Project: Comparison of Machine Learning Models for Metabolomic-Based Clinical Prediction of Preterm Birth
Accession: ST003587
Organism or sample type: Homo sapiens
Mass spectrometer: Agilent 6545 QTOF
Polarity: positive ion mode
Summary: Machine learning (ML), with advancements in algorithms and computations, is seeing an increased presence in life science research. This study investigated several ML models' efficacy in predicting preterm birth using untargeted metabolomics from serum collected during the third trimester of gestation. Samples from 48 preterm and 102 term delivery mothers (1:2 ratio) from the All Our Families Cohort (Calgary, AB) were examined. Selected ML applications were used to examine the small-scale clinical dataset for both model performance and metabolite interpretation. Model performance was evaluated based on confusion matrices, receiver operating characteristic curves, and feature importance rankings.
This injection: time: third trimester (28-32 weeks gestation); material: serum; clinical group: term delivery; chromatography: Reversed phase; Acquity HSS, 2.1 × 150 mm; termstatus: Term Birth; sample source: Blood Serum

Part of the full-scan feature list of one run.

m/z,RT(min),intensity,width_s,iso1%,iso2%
125.059,4.19,5.4e2,7,-,-
539.269,4.19,2.9e3,3,62,-
160.133,4.19,2.6e3,3,-,-
105.033,4.19,2.0e3,3,-,-
114.128,4.19,9.8e2,3,-,-
218.063,4.19,6.4e2,4,-,-
333.148,4.20,1.6e3,4,-,-
180.065,4.20,1.1e3,4,-,-
197.115,4.20,1.2e3,7,-,-
509.272,4.20,9.7e2,18,-,-
227.149,4.21,2.3e3,3,-,-
364.221,4.21,1.3e3,14,46,-
291.167,4.21,1.3e3,6,-,-
207.099,4.21,1.1e3,7,-,-
407.187,4.22,7.7e2,4,-,-
193.143,4.23,1.9e3,5,-,-
235.094,4.23,1.4e3,8,-,-
778.445,4.23,1.1e3,13,-,-
742.397,4.23,7.8e2,18,-,-
653.368,4.24,2.5e3,17,-,-
312.137,4.24,1.1e3,3,-,-
402.862,4.24,1.1e3,3,73,-
513.302,4.24,1.0e3,3,-,-
362.240,4.24,9.2e2,3,-,-
123.080,4.24,7.1e2,7,-,-
415.511,4.24,2.2e3,4,68,-
614.780,4.24,2.2e3,3,61,-
311.885,4.24,1.1e3,4,-,-
714.401,4.24,8.9e2,13,41,-
622.762,4.24,7.7e2,3,61,-
659.360,4.24,6.9e2,5,37,-
625.771,4.24,6.0e2,3,74,-
811.455,4.25,3.6e3,13,37,11
670.376,4.25,2.9e3,16,35,-
521.748,4.25,1.5e3,3,49,-
287.143,4.25,9.7e2,6,-,-
217.098,4.25,9.6e2,3,-,-
727.436,4.25,9.0e2,12,-,-
636.351,4.25,8.6e2,8,-,-
797.440,4.25,8.6e2,4,38,-
116.107,4.25,8.5e2,5,-,-
610.320,4.25,8.4e2,5,-,-
538.299,4.25,6.3e2,9,-,-
529.731,4.25,5.3e2,3,66,-
705.392,4.25,2.2e3,12,41,-
765.418,4.25,1.6e3,16,-,-
353.490,4.25,1.6e3,4,49,-
723.403,4.25,1.2e3,14,41,-
950.518,4.25,1.1e3,13,50,-
668.362,4.25,1.1e3,17,-,-
207.063,4.25,7.1e2,19,-,-
908.506,4.25,5.6e2,13,-,-
675.816,4.26,2.6e3,3,70,-
253.140,4.26,7.0e2,4,-,-
361.151,4.26,5.6e2,4,-,-
635.351,4.26,1.8e3,7,-,-
294.085,4.26,1.0e3,6,-,-
463.529,4.26,5.6e2,3,-,-
175.073,4.27,1.2e3,4,-,-
555.312,4.27,8.2e2,23,-,-
766.417,4.27,6.3e2,14,-,-
497.272,4.28,2.2e3,23,-,-
632.300,4.28,2.0e3,3,64,-
179.154,4.28,6.8e2,3,-,-
269.098,4.28,8.4e2,7,-,-
109.064,4.28,7.1e2,5,-,-
571.309,4.29,5.6e2,19,-,-
162.127,4.29,5.4e2,4,-,-
177.052,4.29,2.3e3,4,-,-
208.094,4.29,1.7e3,3,-,-
319.169,4.29,7.2e2,2,-,-
889.512,4.29,7.0e2,11,-,-
498.275,4.29,6.1e2,25,-,-
273.130,4.30,1.5e3,4,-,-
152.070,4.30,9.8e2,3,-,-
135.080,4.30,6.4e2,4,-,-
169.086,4.30,1.2e3,6,-,-
372.219,4.30,9.5e2,8,-,-
712.387,4.30,8.8e2,10,42,-
402.199,4.30,5.6e2,11,-,-
234.110,4.31,2.7e3,4,14,-
552.314,4.31,2.1e3,5,-,-
194.115,4.31,1.1e3,4,-,-
574.357,4.31,7.1e2,6,-,-
267.119,4.31,1.7e3,10,16,-
175.034,4.31,1.6e3,6,-,-
254.174,4.31,5.5e2,2,-,-
363.198,4.32,3.0e3,4,-,-
271.114,4.33,1.4e3,5,-,-
134.060,4.33,8.8e2,3,-,-
432.279,4.33,8.0e2,3,-,-
158.118,4.33,5.5e2,4,-,-
450.742,4.33,5.3e2,12,-,-
737.419,4.33,3.3e3,23,34,10
202.180,4.33,1.9e3,4,-,-
254.136,4.33,1.3e3,3,-,-
923.526,4.33,1.3e3,14,-,-
418.229,4.33,8.4e2,18,-,-
275.144,4.34,1.9e3,10,-,-
781.444,4.34,2.6e3,17,-,-
179.067,4.34,1.2e3,5,-,-
880.502,4.34,7.8e2,13,-,-
211.132,4.34,6.5e2,5,-,-
922.524,4.35,2.8e3,5,-,-
501.871,4.35,1.9e3,3,60,-
214.105,4.35,1.7e3,4,-,-
489.222,4.35,1.6e3,3,69,-
400.219,4.35,1.6e3,13,27,-
744.320,4.35,1.5e3,3,70,-
386.203,4.35,1.4e3,4,-,-
376.655,4.35,1.2e3,3,33,-
752.302,4.35,6.0e2,3,76,-
853.465,4.35,5.6e2,19,-,-
136.075,4.35,8.5e2,6,-,-
376.906,4.35,8.0e2,4,-,-
189.050,4.36,8.2e2,4,-,-
247.141,4.36,7.8e2,3,-,-
863.500,4.36,6.3e2,15,-,-
420.257,4.36,8.9e2,11,46,-
823.455,4.36,7.3e2,14,55,-
441.738,4.36,5.9e2,13,-,-
120.055,4.37,7.9e2,4,-,-
862.495,4.38,2.4e3,12,-,-
876.488,4.38,1.2e3,21,46,-
782.447,4.38,1.1e3,20,-,-
620.340,4.38,9.3e2,17,-,-
624.335,4.38,5.9e2,9,-,-
303.140,4.38,2.3e3,7,18,13
333.150,4.38,5.7e2,4,-,-
217.099,4.38,5.3e2,2,-,-
764.437,4.39,2.5e3,17,-,-
114.091,4.39,1.6e3,4,-,-
419.756,4.39,1.4e3,12,-,-
238.102,4.39,1.3e3,2,-,-
583.309,4.39,6.9e2,9,-,-
513.267,4.39,5.9e2,13,-,-
166.122,4.39,1.4e3,3,-,-
816.460,4.39,1.2e3,17,-,-
430.747,4.39,8.3e2,13,-,-
825.469,4.39,6.9e2,21,-,-
173.108,4.39,5.9e2,5,-,-
427.754,4.40,8.4e2,11,-,-
438.740,4.40,7.3e2,11,-,-
721.389,4.40,6.5e2,5,-,-
451.213,4.40,5.7e2,3,-,-
161.057,4.40,1.3e3,3,-,-
377.177,4.40,7.4e2,4,-,-
506.778,4.40,6.2e2,16,-,-
240.093,4.40,5.3e2,5,-,-
235.070,4.41,1.4e3,3,-,-
584.264,4.41,6.1e2,8,-,-
303.166,4.41,9.3e2,12,-,-
284.146,4.41,8.6e2,4,-,-
739.330,4.41,6.6e2,3,94,-
609.790,4.42,1.1e3,3,74,-
223.093,4.42,3.4e3,7,-,-
252.066,4.42,9.4e2,3,-,-
183.101,4.42,8.2e2,6,-,-
361.182,4.42,6.3e2,4,-,-
512.286,4.42,5.6e2,21,-,-
380.252,4.43,7.0e2,4,-,-
111.117,4.43,6.4e2,3,-,-
497.773,4.44,7.5e2,11,-,-
936.536,4.44,5.4e2,21,-,-
746.418,4.44,1.6e3,9,-,-
475.290,4.45,1.6e3,13,-,-
516.758,4.45,1.3e3,3,55,-
258.131,4.45,1.1e3,10,-,-
779.432,4.45,9.6e2,22,51,-
263.115,4.45,8.9e2,4,-,-
394.167,4.45,6.9e2,2,-,-
255.119,4.45,1.5e3,7,-,-
682.378,4.45,5.3e2,31,-,-
892.512,4.46,2.1e3,16,-,-
511.287,4.46,1.4e3,15,-,-
171.100,4.46,1.4e3,4,-,-
663.382,4.46,1.1e3,10,-,-
747.420,4.46,9.5e2,7,36,-
248.125,4.46,5.9e2,4,-,-
649.368,4.46,5.7e2,14,-,-
475.791,4.46,8.0e2,12,88,-
253.153,4.46,6.1e2,3,-,-
285.130,4.47,8.2e2,9,-,-
343.216,4.47,5.5e2,5,-,-
209.115,4.47,1.6e3,4,17,-
506.276,4.47,1.1e3,14,-,-
987.560,4.47,8.5e2,27,-,-
217.106,4.47,6.8e2,4,-,-
153.091,4.47,6.1e2,8,-,-
433.279,4.48,5.7e2,6,-,-
251.088,4.49,5.6e2,5,-,-
514.306,4.49,1.9e3,17,20,-
486.281,4.49,1.2e3,11,56,-
494.274,4.49,7.8e2,11,-,-
174.128,4.50,3.6e3,6,13,-
240.180,4.50,3.2e3,3,10,-
223.154,4.50,1.6e3,3,-,-
407.223,4.50,1.6e3,4,22,-
267.120,4.50,1.6e3,5,17,-
483.287,4.50,9.1e2,11,-,-
331.171,4.50,5.2e2,4,-,-
344.193,4.50,1.3e3,4,-,-
849.489,4.50,9.4e2,24,38,-
666.380,4.50,6.8e2,23,-,-
301.151,4.50,5.6e2,5,-,-
241.104,4.51,3.0e3,5,14,-
175.075,4.51,1.1e3,4,-,-
179.067,4.51,9.1e2,5,-,-
194.115,4.51,1.4e3,4,-,-
254.136,4.51,5.7e2,4,-,-
120.080,4.52,1.8e3,3,-,-
893.515,4.52,1.0e3,15,-,-
774.449,4.52,6.6e2,16,-,-
848.487,4.52,2.3e3,22,-,-
207.099,4.53,1.7e3,10,-,-
552.806,4.53,1.5e3,10,70,-
927.528,4.53,7.8e2,13,-,-
530.824,4.54,1.2e3,12,-,-
505.271,4.54,6.6e2,13,-,-
222.110,4.54,6.2e2,4,-,-
562.313,4.54,7.7e2,12,45,-
542.314,4.54,6.8e2,15,-,-
694.380,4.54,6.6e2,12,-,-
945.539,4.54,6.1e2,13,-,-
985.570,4.55,2.6e3,15,55,-
731.408,4.55,8.7e2,17,56,-
123.044,4.55,7.7e2,3,-,-
166.086,4.55,5.5e2,5,-,-
531.325,4.55,9.5e2,11,-,-
890.501,4.55,8.5e2,29,-,-
289.157,4.55,6.5e2,7,-,-
608.340,4.56,2.1e3,22,-,-
269.098,4.56,1.6e3,4,-,-
561.811,4.56,1.2e3,11,30,-
541.815,4.56,9.0e2,13,-,-
857.487,4.56,8.4e2,10,77,-
777.447,4.56,6.9e2,21,-,-
504.277,4.56,5.5e2,17,-,-
617.847,4.56,8.3e2,12,-,-
549.808,4.56,6.9e2,11,-,-
553.810,4.56,5.3e2,13,-,-
229.105,4.57,1.8e3,7,-,-
188.128,4.57,5.4e2,5,-,-
294.690,4.57,1.5e3,5,52,-
248.125,4.57,1.5e3,3,-,-
170.118,4.57,1.2e3,3,-,-
313.664,4.57,1.0e3,4,49,-
253.141,4.57,7.2e2,7,-,-
695.333,4.57,7.1e2,5,-,-
129.091,4.58,2.5e3,3,-,-
213.073,4.58,1.3e3,4,-,-
224.127,4.58,9.1e2,3,-,-
358.209,4.59,1.7e3,4,19,-
560.806,4.59,6.8e2,20,81,-
959.555,4.59,1.5e3,23,-,-
180.101,4.59,6.7e2,4,-,-
476.267,4.59,6.0e2,13,-,-
539.323,4.59,5.7e2,11,-,-
257.136,4.60,2.6e3,4,17,-
347.166,4.60,1.4e3,7,-,-
617.345,4.60,1.3e3,13,-,-
240.157,4.60,1.1e3,3,-,-
586.859,4.60,8.4e2,12,-,-
597.850,4.60,5.6e2,12,86,-
587.352,4.60,5.4e2,7,-,-
608.841,4.60,1.1e3,12,70,-
196.096,4.60,9.6e2,5,-,-
119.086,4.60,6.1e2,7,-,-
237.162,4.60,5.3e2,4,-,-
273.130,4.61,1.4e3,7,-,-
481.275,4.61,7.9e2,7,-,-
123.080,4.61,6.2e2,6,-,-
586.358,4.61,1.2e3,14,-,-
616.840,4.61,5.8e2,15,-,-
618.349,4.61,5.4e2,13,-,-
209.078,4.62,3.2e3,5,10,-
199.131,4.62,1.1e3,3,-,-
227.088,4.62,7.5e2,5,-,-
605.341,4.62,6.1e2,13,94,-
402.235,4.62,2.7e3,3,20,-
117.549,4.62,1.5e3,4,-,-
663.874,4.62,1.3e3,12,-,-
150.089,4.62,1.3e3,4,-,-
124.036,4.62,1.1e3,4,-,-
58.065,4.62,6.0e2,3,-,-
695.393,4.62,5.8e2,19,-,-
331.209,4.63,1.9e3,3,-,-
265.104,4.63,9.4e2,9,-,-
239.070,4.63,9.2e2,4,-,-
153.554,4.63,7.3e2,3,-,-
842.475,4.63,7.1e2,16,-,-
145.101,4.63,6.0e2,6,-,-
149.096,4.63,6.0e2,6,-,-
239.088,4.63,2.3e3,4,12,-
144.549,4.63,2.0e3,6,-,-
128.107,4.63,1.1e3,4,-,-
104.044,4.63,7.1e2,3,-,-
968.553,4.63,5.9e2,13,84,-
225.073,4.64,2.9e3,4,14,-
664.377,4.64,1.2e3,15,36,-
211.142,4.64,8.1e2,3,-,-
465.280,4.64,5.1e2,13,-,-
203.044,4.65,1.6e3,3,-,-
311.079,4.65,1.0e3,6,-,-
652.883,4.65,6.4e2,13,49,-
451.250,4.65,8.7e2,5,-,-
290.195,4.65,8.1e2,4,-,-
679.885,4.65,6.7e2,15,-,-
527.315,4.65,6.3e2,22,-,-
805.451,4.65,5.8e2,18,-,-
960.556,4.66,7.6e2,22,-,-
642.391,4.66,6.8e2,13,66,-
192.101,4.66,6.7e2,3,-,-
615.346,4.66,6.1e2,21,-,-
139.075,4.66,5.7e2,5,-,-
594.856,4.66,5.3e2,12,-,-
660.874,4.66,5.1e2,15,-,-
469.277,4.66,1.3e3,6,-,-
234.122,4.66,5.9e2,4,-,-
672.879,4.67,1.4e3,12,32,-
931.545,4.67,7.7e2,15,46,-
734.422,4.67,6.7e2,20,-,-
626.372,4.67,5.8e2,14,-,-
243.115,4.67,5.5e2,3,-,-
183.063,4.67,2.9e3,3,-,-
616.341,4.67,8.0e2,23,-,-
664.877,4.67,6.4e2,13,-,-
205.044,4.68,9.2e2,3,-,-
671.875,4.68,7.0e2,18,-,-
199.028,4.68,5.3e2,2,-,-
673.381,4.68,1.0e3,14,-,-
733.423,4.68,6.6e2,23,-,-
750.928,4.68,5.9e2,15,-,-
888.515,4.68,5.7e2,32,-,-
233.114,4.69,8.7e2,4,-,-
641.891,4.69,8.4e2,12,-,-
400.219,4.69,7.1e2,4,-,-
670.881,4.69,5.7e2,16,-,-
716.408,4.69,5.6e2,21,-,-
680.390,4.69,5.5e2,18,-,-
262.089,4.69,5.4e2,3,-,-
719.408,4.70,1.9e3,18,-,-
167.106,4.70,8.2e2,3,-,-
531.801,4.70,7.5e2,8,79,-
623.354,4.70,6.6e2,20,-,-
694.892,4.70,5.4e2,16,-,-
622.355,4.70,9.4e2,20,-,-
369.197,4.70,7.4e2,5,-,-
279.119,4.70,5.3e2,7,-,-
257.135,4.71,2.2e3,4,-,-
728.413,4.71,1.6e3,12,42,-
350.224,4.71,1.6e3,13,41,-
211.057,4.71,1.3e3,4,-,-
189.052,4.71,6.3e2,4,-,-
697.926,4.71,6.2e2,11,-,-
672.376,4.71,6.0e2,16,-,-
471.194,4.71,6.0e2,4,-,-
112.534,4.71,5.4e2,4,-,-
285.005,4.71,5.2e2,2,-,-
163.549,4.71,2.0e3,3,-,-
699.440,4.71,1.4e3,12,42,-
775.445,4.71,1.2e3,14,43,-
261.156,4.71,9.6e2,3,-,-
250.143,4.71,9.4e2,4,-,-
213.073,4.71,9.4e2,4,-,-
143.036,4.71,9.0e2,3,-,-
291.080,4.71,6.2e2,4,-,-
143.117,4.71,5.9e2,3,-,-
397.158,4.71,5.6e2,7,-,-
726.916,4.71,5.5e2,23,-,-
719.910,4.72,1.1e3,9,77,-
727.410,4.72,9.1e2,19,70,-
587.337,4.72,9.0e2,13,-,-
301.161,4.72,6.1e2,8,-,-
335.135,4.72,2.7e3,3,18,-
783.947,4.72,1.3e3,12,92,-
806.460,4.72,7.7e2,15,-,-
885.515,4.72,5.3e2,29,-,-
569.313,4.73,3.3e3,3,21,-
774.942,4.73,1.1e3,12,-,-
103.054,4.73,1.1e3,3,-,-
728.915,4.73,9.9e2,10,-,-
726.413,4.73,6.7e2,17,-,-
211.131,4.73,6.2e2,6,-,-
219.099,4.73,1.4e3,3,-,-
697.424,4.73,7.2e2,15,-,-
783.445,4.73,7.0e2,16,-,-
953.542,4.73,5.8e2,16,58,-
735.921,4.73,5.5e2,14,-,-
752.958,4.73,5.5e2,10,-,-
805.960,4.74,6.2e2,12,-,-
156.138,4.75,6.2e2,4,-,-
782.944,4.75,8.7e2,15,-,-
343.135,4.75,8.0e2,4,-,-
921.428,4.75,7.6e2,3,-,-
461.218,4.75,5.8e2,3,-,-
480.266,4.75,5.6e2,12,-,-
383.130,4.76,3.0e3,4,16,-
238.143,4.76,1.7e3,3,-,-
830.477,4.76,1.4e3,15,65,-
